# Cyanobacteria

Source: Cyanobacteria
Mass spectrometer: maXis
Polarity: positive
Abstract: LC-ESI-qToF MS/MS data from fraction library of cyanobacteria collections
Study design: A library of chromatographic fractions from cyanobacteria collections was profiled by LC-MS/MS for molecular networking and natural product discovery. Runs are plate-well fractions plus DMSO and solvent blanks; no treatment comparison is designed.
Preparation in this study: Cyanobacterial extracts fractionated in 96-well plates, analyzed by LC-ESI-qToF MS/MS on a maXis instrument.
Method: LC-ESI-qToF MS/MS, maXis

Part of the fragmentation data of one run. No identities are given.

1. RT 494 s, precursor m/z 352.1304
VS 60-100%: 350.1842	349.1777	331.3045	135.1014. S 25-60%: 345.2213	343.1909	317.2309	314.1869	311.9653	302.6937	302.1920	297.1423	292.2033	264.1849	261.1439	252.1707	218.1757	206.0776	203.0977	187.0571	171.1265	125.1322.

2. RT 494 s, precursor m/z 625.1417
VS 60-100%: 565.2411	538.2552	465.2288. S 25-60%: 623.3649	607.2573	592.3917	588.3113	566.2430	551.2171	539.2708	522.2646	515.2314	503.2418	494.2664	493.2613	466.2274	451.2135	414.2057	217.1101	198.0199	175.1402	163.1042.

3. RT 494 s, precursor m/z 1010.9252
VS 60-100%: 682.4113	681.9016	681.4103. M 5-25%: 1008.5053	992.5292	971.5153	969.5070	831.2364	811.4601	659.4227	602.3760	562.6749	561.2645	498.9178	363.2104	353.2457	351.1508	349.2257	348.2856	323.9645	226.0786	209.1510.

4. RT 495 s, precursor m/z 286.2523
VS 60-100%: 284.2905	220.9355. S 25-60%: 283.8089	283.7151	268.2888	253.1387	245.1115	244.2431	243.2289	233.0944	231.1451	209.1483	207.0958	202.1801	201.8803	160.9843	149.9626	131.9881	117.0925	116.1105	113.1282	65.0416.

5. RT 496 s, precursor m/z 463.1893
VS 60-100%: 242.2741	191.0277	190.0490	145.0186. S 25-60%: 461.2712	452.2454	449.4021	445.3030	444.2791	429.2509	404.2197	401.2528	397.0548	379.2581	373.7255	279.0356	258.9140	207.1760	203.0241	189.0874	162.9366	149.1304.

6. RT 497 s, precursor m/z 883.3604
VS 60-100%: 881.5121	423.2518	333.0585. S 25-60%: 880.4950	867.5231	865.5199	607.2886	589.2764	563.2787	442.2733	441.2632	355.2250	273.2189	257.2217	235.0571. M 5-25%: 879.5117	866.5453	864.5267	464.2534	356.2284	274.2186	255.2042.

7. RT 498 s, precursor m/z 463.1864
VS 60-100%: 437.2325	437.1742	423.1924	399.2431	399.1835	397.2815	396.7462	394.9173	369.1358	328.9048	320.1622	314.2263	308.2727	295.1501	283.1293	270.3170	259.1802	257.2267	240.2731	201.0870	165.1285	145.0931.

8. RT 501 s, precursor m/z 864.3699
VS 60-100%: 590.3098. S 25-60%: 591.3121	572.2986	548.2969	273.2208. M 5-25%: 862.4934	861.4921	860.5219	609.3096	592.3126	574.3065	573.3017	549.3017	531.3011	530.2814	316.0795	300.0869	298.0680	295.0223	274.2241	274.0682	159.1115.

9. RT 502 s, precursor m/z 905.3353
VS 60-100%: 273.2184. S 25-60%: 903.4937	902.5504	901.4597	864.5447	633.2993	629.2795	609.2922	589.2662	553.2491	275.2397	189.0848	167.0336. M 5-25%: 886.4935	863.5308	862.5342	835.5080	599.2796	571.2640	561.3019	401.2450	255.2075.

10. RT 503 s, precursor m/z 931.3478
VS 60-100%: 929.5169	887.5211	886.5187. S 25-60%: 889.5295	888.5190	885.4863	273.2232. M 5-25%: 928.5490	928.4032	927.4390	917.5262	909.5211	895.4026	866.5001	657.2996	613.2842	610.2333	543.2716	509.2682	473.2130	329.0810	311.2313.

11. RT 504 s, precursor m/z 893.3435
VS 60-100%: 891.5020	273.2206. S 25-60%: 891.5634	890.5022	889.5344	888.5318	850.4897	849.5294	841.4844	619.3013	605.3090	589.2706	588.2645	569.2516	425.2598	331.0759	321.1802	315.0548	274.2235	258.2305	257.2238	158.9681.

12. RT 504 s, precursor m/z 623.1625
VS 60-100%: 559.2264	551.2527	531.2400	503.2348. S 25-60%: 620.9175	605.2812	583.3934	577.3009	577.2505	561.2121	550.2626	549.2409	541.2120	539.9923	532.2262	500.2382	487.6526	477.2211	472.2261	462.2520	325.0897	258.2257.
